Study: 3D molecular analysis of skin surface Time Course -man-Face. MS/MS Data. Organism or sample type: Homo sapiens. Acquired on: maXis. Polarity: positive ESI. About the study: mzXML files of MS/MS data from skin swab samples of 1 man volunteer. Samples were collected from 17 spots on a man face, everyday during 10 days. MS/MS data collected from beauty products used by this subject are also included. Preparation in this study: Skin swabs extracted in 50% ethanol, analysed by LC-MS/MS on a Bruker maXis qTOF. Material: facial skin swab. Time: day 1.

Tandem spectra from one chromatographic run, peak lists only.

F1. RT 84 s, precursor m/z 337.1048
337.1041;100
236.8297;53
314.1732;49
92.8722;45
313.1475;44
159.0843;38
279.2242;35
310.7607;33
313.1863;33
333.8570;32
266.9343;30
279.1577;28
173.0045;18

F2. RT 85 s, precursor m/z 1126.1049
188.0686;100
205.0961;60
922.0313;54
902.9106;39
944.0109;39
178.8302;37
144.0827;32
918.9610;32
751.2532;31
799.5464;30
844.9297;30
922.9896;30
948.4862;29
189.0624;28
903.2935;28
921.9883;27
170.0564;26
598.1719;26
204.0861;23
945.1853;23
465.2476;21
206.1041;21
625.5722;21
965.8996;21
922.1071;19
403.7299;17
677.9678;16
876.1051;15
944.9895;14
925.2948;13
945.0323;13
688.9410;10
178.9473;8
1070.6367;5
419.2485;4

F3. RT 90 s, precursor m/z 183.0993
141.9566;100
139.9583;53
159.9752;53
183.0980;53
157.9743;51
145.9282;48
97.9703;45
153.0552;45
101.9449;40
155.1082;40
143.9562;39
75.9361;35
114.0672;33

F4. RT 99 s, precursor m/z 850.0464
808.0015;100
176.0069;41
850.0457;35
675.9828;32
428.9333;30
543.9257;29
431.9705;28
592.0350;26
297.9319;24
675.2239;24
807.9422;24
640.9476;23
636.6719;22
445.1302;20
777.0331;20
593.3141;17
624.8008;17
753.2619;16
432.9326;13
679.9539;13
349.9973;11
351.3576;9
809.0684;8
207.9239;4
454.1021;4
671.0465;4

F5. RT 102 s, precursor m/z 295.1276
166.0916;100
198.0161;58
191.1479;50
135.1220;45
232.0908;45
151.1381;44
230.8524;43
249.2175;43
193.9926;42
251.9237;41
186.0831;40
207.0592;40
219.2095;37
277.1130;37
293.1657;32
134.9786;31
272.8720;30
251.9743;28

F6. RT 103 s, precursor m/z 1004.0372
943.9858;100
944.0071;61
944.9943;44
950.7678;33
713.9676;31
944.4032;30
922.0225;27
567.9271;24
565.9415;21
945.9862;21
899.4633;11
592.8246;6
111.0371;5
602.5267;5

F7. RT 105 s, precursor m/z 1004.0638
943.9796;100
495.0966;39
944.9747;35
950.9645;31
862.4274;30
820.2938;29
932.8661;23
735.9273;22
258.1150;21
868.6868;21
915.2064;20
945.9874;20
585.6362;18
519.0089;16
946.0302;16
796.0557;9
992.1164;9
951.5292;8
518.2157;8
945.2285;7
942.9597;5
370.8485;4

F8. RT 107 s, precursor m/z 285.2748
257.2431;100
234.8157;51
238.2285;45
137.0282;42
159.1397;41
243.0448;41
269.2417;38
237.2496;35
261.2390;35
205.1882;34
139.1143;33
266.7427;33
219.2188;32
246.9700;31
270.2419;31
225.1099;28
283.2563;20
243.2359;15

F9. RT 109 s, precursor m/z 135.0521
135.0520;100
97.9595;84
125.0186;79
116.0011;72
109.0746;62
117.9319;62

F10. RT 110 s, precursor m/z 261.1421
244.1112;100
132.1031;70
198.1154;62
133.0869;59
261.1455;45
243.2353;43
143.1025;41
215.1445;40
154.9321;38
245.0968;37
97.9930;35
170.9140;31
222.1366;20
258.0191;5

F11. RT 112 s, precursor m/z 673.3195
323.2299;100
430.7946;74
332.2300;72
427.0561;70
494.4062;59
508.0540;52
613.3869;43
550.1824;37
573.3998;22

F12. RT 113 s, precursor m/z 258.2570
132.0985;100
240.2355;54
130.0553;50
142.1684;45
239.2463;45
216.9846;42
219.9203;42
221.2179;42
243.2339;42
111.0791;41
200.0321;38
125.9058;35
181.0462;33
74.9197;30
127.0428;29
137.0561;29
141.9501;29
221.0696;23
111.0938;20
109.0995;12
212.1423;5

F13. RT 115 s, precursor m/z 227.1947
183.1113;100
200.0264;48
111.0833;42
191.1809;41
227.1928;39
111.1127;37
91.0571;36
139.1094;34
191.9109;29
209.2361;24
183.2325;10

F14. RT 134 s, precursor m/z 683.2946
683.2967;100
680.6968;33
183.0980;32
555.8362;28
669.0275;27
541.7930;26
110.0746;25
267.1165;23
280.1430;23
285.1217;23
625.4979;22
610.0839;22
367.0830;21
679.7832;21
609.2681;20
467.9564;20
487.1357;19
391.2827;19
275.9052;18
668.9091;17
530.0030;16
270.1110;14
321.2042;14
296.2888;11
295.7786;7

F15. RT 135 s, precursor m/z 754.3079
754.3186;100
587.1545;43
629.0570;31
503.7253;30
723.3049;30
271.0964;28
390.9757;26
457.7572;25
573.1282;25
378.8713;24
370.8947;23
649.1013;22
575.7757;21
566.0508;20
682.2919;19
395.0040;18
750.3593;18
221.2210;18
710.2556;15
420.9457;15
653.2405;14
498.1705;12
608.2516;12
383.8773;11
538.2780;11
662.5211;8
567.0125;5

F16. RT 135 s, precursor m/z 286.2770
279.9897;100
103.0753;98
130.1121;96
275.7333;86
173.1565;78
163.1465;75
250.9901;69
171.1093;65
243.2309;55

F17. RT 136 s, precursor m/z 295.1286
295.1252;100
166.0885;67
278.1053;60
257.2684;45
103.0571;41
275.9746;40
167.0886;39
222.1010;39
247.1107;38
149.0607;37
186.0944;36
293.2443;36
279.2243;35
196.9674;34
237.0074;34
272.8721;34
293.1591;34
136.0754;33
293.2136;33
102.0413;32
224.9755;31
157.1224;30
257.2429;29
252.9701;28
120.0818;27
123.0392;25
200.0350;25
259.0912;25
279.1046;20
235.0566;18
232.1425;16
110.8423;14
154.0812;12
132.0100;9
186.1456;7

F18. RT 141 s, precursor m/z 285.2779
283.1530;100
253.0621;55
243.2368;43
257.2514;43
268.1516;40
141.9879;37
219.2065;37
195.2113;36
153.1609;34
133.1029;33
278.2869;33
228.0064;33
276.1661;32
125.1342;31
213.1144;31
267.2398;30
170.2225;28
283.1226;28
164.9179;28
167.1542;27
243.1344;27
251.8793;27
204.0349;25
277.0830;25
261.0327;24
121.1019;23

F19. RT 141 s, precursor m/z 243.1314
152.9516;100
77.1042;83
106.0629;76
153.0944;76
243.1288;76
241.1152;75
132.0998;69
153.1215;69
128.9499;66
189.1252;66
199.9954;64
241.1492;59
225.0977;56
178.0352;41
239.7450;29
169.1362;25

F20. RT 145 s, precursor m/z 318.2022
316.2072;100
255.1658;53
103.0551;49
223.1315;49
201.1161;48
160.0548;44
227.1750;38
267.1588;38
316.2369;37
209.0783;37
290.0968;35
173.0727;33
182.1217;33
229.1019;33
286.0938;33
288.0800;33
259.1714;32
189.0488;30
171.0676;30
211.9164;27
315.2008;27
185.0909;23
187.1055;23
274.0966;23
277.1231;19
184.8310;14
205.1824;10

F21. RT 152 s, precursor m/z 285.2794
283.1444;100
197.0204;56
121.0998;55
98.9726;54
257.2445;54
97.1025;53
220.9368;49
150.1293;48
239.0585;48
265.2526;48
156.0987;47
166.0856;45
244.1971;44
243.2246;43
90.1232;41
243.0602;37
231.1095;33
220.2126;32
242.0682;32
242.2572;32
246.0293;31
152.0546;26
268.2659;26
171.1118;23
213.1116;14
205.1225;9

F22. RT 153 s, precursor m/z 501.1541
501.1573;100
495.4777;11
495.8257;10
487.6586;10
490.2507;10
495.9253;10
495.6948;9
499.1770;9
185.1802;9
442.2002;9
222.1099;9
160.1077;9
491.7060;8
136.0700;8
225.1034;8
279.0448;8
312.9355;8
400.1152;8
439.0502;7
463.5581;7
499.2194;7
350.9514;7
496.9630;7
309.1245;7
441.6730;7
486.3102;7
491.1898;7
137.0585;6
498.5793;6
236.9695;6
380.9428;6
499.3128;6
259.0048;6
342.2073;6
434.2053;6
153.0576;6

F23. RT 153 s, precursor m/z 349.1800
349.1846;100
185.0797;48
168.9242;29
201.1259;29
233.0622;27
211.0857;26
346.6693;25
210.1210;25
120.0791;24
180.0434;24
154.0540;21
219.0800;21
293.1148;21
347.1829;21
129.0676;20
103.0511;19
275.1094;19
311.1258;18
106.8721;18
142.0593;18
156.1883;17
209.0606;17
312.1096;17
289.1721;15
329.2078;14
347.1067;13
231.1126;12
317.6968;7
243.1316;6

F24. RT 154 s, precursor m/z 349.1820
349.1825;100
347.1337;22
126.0576;20
313.1298;18
185.1665;17
306.7563;17
312.1268;17
242.0743;16
242.1517;15
211.0739;15
94.0651;15
157.1048;15
347.1742;15
329.0847;14
207.0681;14
226.0932;14
280.0495;14
225.1156;13
235.0930;13
249.0918;13
266.0764;13
109.0641;13
236.0308;13
333.3043;13
136.0652;12
192.0791;12
288.1101;12
293.1214;12
235.2182;12
276.0570;12
289.9508;12
332.1898;12
120.0616;11
134.0783;11
157.1248;11
160.0295;11

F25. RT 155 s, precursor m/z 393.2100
393.2110;100
211.1402;39
335.6557;33
242.9948;26
303.9427;25
335.1344;25
149.0217;24
265.1390;23
345.1624;23
373.1169;23
110.0701;22
113.9799;22
145.1237;22
189.1334;22
304.1995;22
378.2319;22
166.0855;22
201.1285;22
332.7885;22
391.2272;21
283.0550;20
375.3615;20
391.2980;20
227.1778;19
356.0888;19
366.8272;19
199.0199;18
338.7182;18
295.1898;18
333.2498;18

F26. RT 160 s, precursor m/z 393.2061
393.2079;100
341.2177;14
215.1095;12
300.1796;11
136.0780;10
185.0530;10
363.4240;10
276.1169;10
341.1699;10
150.0270;9
386.1772;9
391.1607;9
236.1411;9
182.0760;9
370.6954;9
217.0844;9
252.1135;9
325.2655;8
249.1517;8
265.1490;8
292.1751;8
120.0792;8
236.0341;8
261.0813;8
382.8837;8
213.1546;8
370.2510;7
380.7487;7
391.2063;7
118.0876;7
223.1464;7
167.0926;7
169.1856;7
311.1645;7
323.9244;7
375.8904;7

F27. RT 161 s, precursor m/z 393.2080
393.2105;100
366.4312;13
376.7551;11
228.1299;10
196.0466;10
149.0216;10
279.1677;10
378.1122;10
247.1446;10
98.0284;10
327.7072;10
221.0581;9
229.0808;9
262.1596;9
263.1466;9
110.0516;9
176.1073;9
311.1573;9
129.1083;9
201.1221;9
309.1699;8
261.1648;8
298.3203;8
330.1725;8
108.0460;8
110.0725;8
120.0778;8
180.1048;8
224.0182;8
295.1730;8
361.2038;8
383.1328;8

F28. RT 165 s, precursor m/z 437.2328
437.2351;100
361.1091;27
301.1353;26
356.2129;26
421.7952;25
120.0812;24
431.4679;24
112.9961;23
213.1638;23
392.1647;21
347.1212;20
329.0342;19
118.0637;18
204.1316;18
131.0695;18
260.2007;18
327.2244;18
319.1811;17
435.2215;16
302.7261;15
355.1656;15
213.0447;14
371.1013;14
375.1727;14
435.1800;14
124.1299;13
428.1958;13
378.0734;12
388.1588;10

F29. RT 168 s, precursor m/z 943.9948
943.9810;100
431.1414;48
432.9865;48
369.2327;47
755.6782;46
420.5004;44
512.3784;42
288.9486;38
289.0704;38
670.1806;37
571.0522;36
427.1133;35
658.1171;34
785.8179;32
905.2264;32
940.0524;32
156.0489;31
376.9828;31
525.1387;31
630.9798;31
732.5510;31
471.1431;29
476.0417;29
815.9556;27
637.1641;25
482.1186;24
643.2524;24
913.1058;24
475.8593;22
700.0286;21
847.3843;19
646.9932;17
423.2885;12
745.9710;10
493.5609;6

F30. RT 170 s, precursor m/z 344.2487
213.1597;100
183.1508;61
344.2534;53
187.1461;52
211.0884;52
316.1270;51
185.1638;49
181.0488;47
165.0662;44
197.0538;44
123.0458;41
335.1819;41
214.1209;40
342.1223;40
138.0434;39
226.1052;39
135.0804;38
212.0727;38
229.1530;37
285.2693;36
321.0541;35
285.0845;33
269.1989;32
342.2321;32
149.1554;26
233.1508;20
268.1419;20
115.9517;17
313.1192;13
330.3894;9

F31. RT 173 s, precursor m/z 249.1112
249.1131;100
117.9988;41
215.9948;41
136.0537;39
128.0588;38
146.0724;35
132.0877;34
135.0526;33
192.1012;33
177.0356;32
189.0569;32
173.0569;30
161.1292;28
205.0825;28
247.0947;27
102.9682;25
231.1004;25
186.0560;24
97.9929;23
193.0845;21
228.9813;12
170.0538;10
152.1880;8
212.1727;4

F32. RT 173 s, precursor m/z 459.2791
241.0684;100
382.8328;25
104.1348;23
323.0901;22
388.7041;21
166.0881;20
457.7015;20
133.0869;20
195.0391;20
311.0940;20
420.1782;18
362.6653;18
417.2744;18
293.1794;17
450.7325;17
242.0651;17
360.0887;17
131.0741;16
223.1551;16
98.0205;16
357.1978;16
401.0670;16
416.2099;16
419.3626;16
457.3865;16
115.0555;15
324.8598;15
408.2012;15
303.1696;15
235.1114;14
399.2595;14
444.2237;14
229.1470;13
290.2390;12
95.0522;12
257.1310;11

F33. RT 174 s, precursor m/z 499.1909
499.1931;100
497.2246;52
233.7676;34
253.0655;32
497.2548;32
181.0489;31
340.0201;31
151.0379;31
477.2543;30
497.3045;30
348.3908;29
285.1586;29
434.8690;29
257.1248;28
265.1295;28
496.7943;26
469.1841;26
281.1665;25
496.7455;25
110.0746;25
213.1640;24
267.1544;24
387.1246;24
254.0384;23
283.1122;23
199.0678;22
289.0638;22
397.0001;22
299.2492;21
331.0447;21
153.9256;20
283.1591;20
284.1278;20
295.1046;20
497.1359;20
497.5043;19

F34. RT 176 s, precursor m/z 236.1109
159.0639;100
219.0909;79
105.0284;50
196.0886;48
219.2107;41
192.1002;36
132.9861;31
120.0814;31
169.0692;31
168.0769;29
160.0650;28
113.1126;25
221.0849;19

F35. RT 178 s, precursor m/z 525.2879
525.2859;100
307.1116;28
523.4885;13
519.2305;12
302.2206;12
523.2792;11
469.2397;11
251.1250;11
451.3789;11
483.0103;11
488.5109;11
457.5522;11
518.8315;10
219.1034;10
392.2000;10
253.0525;10
451.2520;10
512.9414;10
446.1172;9
136.0768;9
268.0864;9
474.7179;9
523.6025;9
323.1722;9
446.8826;9
459.4956;9
312.6649;9
491.1582;9
169.0490;9
218.1557;9
363.1275;8
516.2824;8
518.7363;8
347.0914;8

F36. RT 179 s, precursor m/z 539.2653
539.2627;100
537.2665;70
284.0872;65
283.1587;61
334.1659;61
414.9235;61
291.1245;60
537.6448;60
205.0994;58
489.4748;54
509.9887;54
507.4973;51
508.0029;49
518.2242;49
95.9819;48
276.1363;48
292.8964;48
493.5474;48
498.4897;47
403.1700;46
449.2039;46
469.2828;46
508.4841;46
499.1832;45
535.2524;45
213.1579;43
291.1652;43
417.0180;42
419.2238;41
319.9103;40
480.4984;40
295.1283;39
321.1574;39
481.2535;39
523.2564;39
280.1259;38

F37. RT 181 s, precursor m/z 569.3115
569.3133;100
566.0410;21
560.2318;18
427.7306;18
274.1689;17
560.9951;17
492.7433;16
567.7232;16
550.0093;16
566.2872;16
157.8691;15
167.1208;15
265.1326;15
540.2695;15
497.7971;14
229.0747;13
512.7524;13
310.1118;13
351.1674;12
205.0397;12
207.0567;12
560.0999;12
496.6520;12
549.3234;12
483.9471;12
499.3080;12
260.1558;11
277.0666;11
544.2135;11
277.2091;11
294.1343;11
301.1318;11
311.0168;11
313.1016;11
322.1570;11
500.1756;11

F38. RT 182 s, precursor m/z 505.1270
505.1309;100
211.1651;27
499.9169;25
209.1564;24
452.0809;24
468.2097;23
457.5435;19
490.4702;19
230.1541;17
339.2164;17
120.0855;16
226.1139;16
287.0703;16
157.8239;15
471.0390;15
192.8437;15
111.0811;15
272.1489;14
285.1246;14
465.0712;14
139.1023;13
162.0296;13
212.8122;13
445.1297;13
347.1469;12

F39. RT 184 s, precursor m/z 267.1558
267.1549;100
249.1202;27
265.1485;17
193.0927;17
147.9885;15
156.0389;14
217.0812;14
220.0678;14
247.2294;13
146.0603;12
157.0624;12
165.1608;12
207.0996;12
219.0975;12
94.9105;12
131.0512;12
250.1118;12
265.1228;12
127.9011;12
155.1005;11
229.2282;11
99.0458;11
103.1419;11
247.9528;11
251.1439;11
249.1488;11
96.0404;10
205.0819;10
210.1211;10
223.1431;10
231.2032;10
105.0690;9
108.0294;9
140.9866;9
187.0726;9
213.0999;8

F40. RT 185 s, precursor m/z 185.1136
185.1140;100
108.0832;15
159.9666;15
160.0673;13
101.9508;12
141.9572;11
80.0451;11
164.9512;10
168.1154;10
149.0096;9
